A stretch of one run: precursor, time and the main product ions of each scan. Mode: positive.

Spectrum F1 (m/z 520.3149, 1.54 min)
strong (>30%): 171.1491 199.1441
medium (5-30%): 316.2230 217.1546

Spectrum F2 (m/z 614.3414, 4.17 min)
strong (>30%): 299.1602
medium (5-30%): 253.1547 182.0813 154.0863 164.0708 281.1494
weak (<5%): 235.1440 138.0551

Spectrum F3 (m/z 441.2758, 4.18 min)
strong (>30%): 197.0922 198.0762 424.2444
medium (5-30%): 228.1020 311.1603 310.1763 265.1545 86.0971 282.1810 170.0811 169.0971 183.1492 293.1500 211.1444 342.2379
weak (<5%): 124.0758 132.1020

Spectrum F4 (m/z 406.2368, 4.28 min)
strong (>30%): 406.2350 293.1471 180.0632
medium (5-30%): 335.1584 360.1631 247.1422 307.1633 289.1519
weak (<5%): 222.0739 120.0809 168.1021 86.0970

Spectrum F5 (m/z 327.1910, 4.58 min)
strong (>30%): 168.1020 86.0970 327.1879 196.0968 116.0709 281.1863 182.1182 98.9848
medium (5-30%): 236.1287 282.1337 291.2057 150.0913 309.1793 210.1132 263.1750 170.1174 213.1234 264.1612 178.0862 110.0600 184.1336 299.1979

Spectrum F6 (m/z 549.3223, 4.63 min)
strong (>30%): 460.2516 335.2368 478.2625
medium (5-30%): 317.2264 126.0221 227.1430 496.2730 209.1327 253.1586 235.1482 514.2830 208.0637 157.1012 225.1633
weak (<5%): 353.2462 211.1482 378.1735

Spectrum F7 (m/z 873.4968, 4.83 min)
strong (>30%): 194.0813 438.1872
medium (5-30%): 873.4966 282.1812 137.0233 265.1546

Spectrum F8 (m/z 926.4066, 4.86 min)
strong (>30%): 882.4183 284.1052 420.1218
medium (5-30%): 438.2412 574.2599 380.0901 336.1017 194.0818 354.1114 745.3920 728.3867 746.3956 218.0959 337.0847 378.1106 362.0811 352.0975 216.0791 277.0266 226.0630 335.0933 265.1543

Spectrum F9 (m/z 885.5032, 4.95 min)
strong (>30%): 194.0814 438.1873
medium (5-30%): 885.4917 282.1811 137.0236 265.1544
weak (<5%): 396.1745

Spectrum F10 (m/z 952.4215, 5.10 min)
strong (>30%): 908.4347 284.1059 420.1233 754.4125
medium (5-30%): 600.2718 890.4297 464.2554 771.4099 336.1008 194.0824 380.0914 354.1122 378.1097 362.0796 216.0799 218.0948 772.4158 244.0746 335.0934 515.2416 282.1814 352.0969

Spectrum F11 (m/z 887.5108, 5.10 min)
strong (>30%): 194.0813 438.1873
medium (5-30%): 887.5121 282.1813 137.0233 265.1549
weak (<5%): 302.1704

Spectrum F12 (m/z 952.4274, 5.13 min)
strong (>30%): 908.4375 284.1059 420.1210 771.4076
medium (5-30%): 754.4016 464.2559 354.1106 336.1012 890.4122 600.2682 362.0792 194.0814 380.0903 334.0857 378.1118 218.0952 310.0857 295.0380 418.1047 91.9201 216.0810 402.1111

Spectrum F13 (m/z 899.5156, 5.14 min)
strong (>30%): 194.0813 438.1872
medium (5-30%): 282.1810 899.5121 137.0234 265.1538
weak (<5%): 302.1718 211.1081

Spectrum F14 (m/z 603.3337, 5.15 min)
strong (>30%): 177.0883 207.0990 163.0726 283.1511 239.1251
medium (5-30%): 195.0989 269.1356 165.0882 253.1409 225.1094 301.1616 209.1141 223.1307 315.1775
weak (<5%): 237.1098 271.1511

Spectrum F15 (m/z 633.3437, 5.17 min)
strong (>30%): 207.0988 177.0883 163.0727 283.1512 239.1252
medium (5-30%): 269.1355 301.1618 225.1101 253.1409 195.0994 223.1307 315.1784
weak (<5%): 477.2433 521.2703

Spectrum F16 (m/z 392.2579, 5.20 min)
strong (>30%): 182.1176 154.1227
medium (5-30%): 177.0883 178.0925 208.1022 207.0990 188.1071 216.1020 284.1539 347.1966

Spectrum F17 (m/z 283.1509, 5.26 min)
strong (>30%): 177.0883 192.1382
medium (5-30%): 238.1438 207.0989
weak (<5%): 265.1548

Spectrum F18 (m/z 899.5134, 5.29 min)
strong (>30%): 194.0813 438.1870
medium (5-30%): 282.1814 899.5105 137.0232 265.1537
weak (<5%): 438.1319

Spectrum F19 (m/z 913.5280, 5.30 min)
strong (>30%): 194.0813 438.1872
medium (5-30%): 282.1812 913.5279 137.0234 265.1546
weak (<5%): 302.1708

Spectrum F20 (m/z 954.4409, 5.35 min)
strong (>30%): 910.4503 284.1056 420.1214
medium (5-30%): 466.2704 602.2914 773.4177 194.0813 380.0901 362.0788 336.1015 354.1117 402.1109 335.0924 774.4276 756.4205 218.0949 378.1126 244.0751 282.0891 909.4405 419.1175 634.6616

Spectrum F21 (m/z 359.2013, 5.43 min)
strong (>30%): 200.1070 177.0883
medium (5-30%): 207.0989 228.1018
weak (<5%): 359.1999

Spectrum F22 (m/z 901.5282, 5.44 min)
strong (>30%): 194.0813 438.1875
medium (5-30%): 282.1807 901.5272 137.0234 265.1560
weak (<5%): 324.1929 211.1084

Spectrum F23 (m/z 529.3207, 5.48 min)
strong (>30%): 285.1808
medium (5-30%): 271.1653 488.3003 239.1750 86.0970 367.2215 353.2043 225.1596 257.1498 169.1335 158.1173
weak (<5%): 241.1543 267.1703

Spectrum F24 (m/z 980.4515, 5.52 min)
strong (>30%): 936.4620 284.1054 420.1224 492.2852
medium (5-30%): 194.0807 380.0896 799.4360 628.3008 782.4321 336.1008 918.4496 354.1127 402.1115 218.0946 378.1108 335.0930 800.4362 310.0857 362.0792 352.0956 570.2604 216.0797

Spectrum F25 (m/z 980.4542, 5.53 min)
strong (>30%): 936.4669 284.1053 420.1220 492.2880
medium (5-30%): 380.0898 628.3015 194.0814 782.4283 799.4376 336.1017 218.0956 918.4579 362.0793 354.1081 352.0943 334.0823 418.1035 283.0981 378.1116 300.1001 936.2836 295.0379

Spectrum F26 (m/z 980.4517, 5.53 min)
strong (>30%): 936.4642 284.1055 420.1224
medium (5-30%): 492.2876 628.3009 194.0817 336.1008 799.4351 354.1103 380.0900 362.0789 378.1126 242.0965 218.0957 800.4489 918.4561 216.0797 402.1114 282.1801 244.0753 663.4206 352.0952

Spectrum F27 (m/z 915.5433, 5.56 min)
strong (>30%): 194.0813 438.1872
medium (5-30%): 915.5444 282.1817 137.0232 265.1551 302.1702

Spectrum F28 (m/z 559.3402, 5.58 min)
strong (>30%): 335.2368 496.2729 478.2625 460.2516 317.2263 353.2476
medium (5-30%): 514.2833 559.3379 227.1428 253.1590 126.0224 235.1483 307.2418 209.1324 199.1481 371.2586 378.1731 208.0634

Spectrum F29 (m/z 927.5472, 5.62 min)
strong (>30%): 194.0813 438.1872
medium (5-30%): 282.1813 927.5397 137.0235 265.1545

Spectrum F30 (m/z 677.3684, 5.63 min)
strong (>30%): 207.0990 177.0883 163.0726 283.1513
medium (5-30%): 239.1252 269.1353 253.1406 521.2679 301.1615 237.1095
weak (<5%): 223.1311 225.1100

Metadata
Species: Alteromonas
Mass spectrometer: Q Exactive
Preparation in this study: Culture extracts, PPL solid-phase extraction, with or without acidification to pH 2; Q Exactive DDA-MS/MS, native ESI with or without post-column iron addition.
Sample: extract: PPL SPE, acidified to pH 2; medium: iron-free medium; genotype: wild type; method: native ESI with post-column iron addition
Dataset: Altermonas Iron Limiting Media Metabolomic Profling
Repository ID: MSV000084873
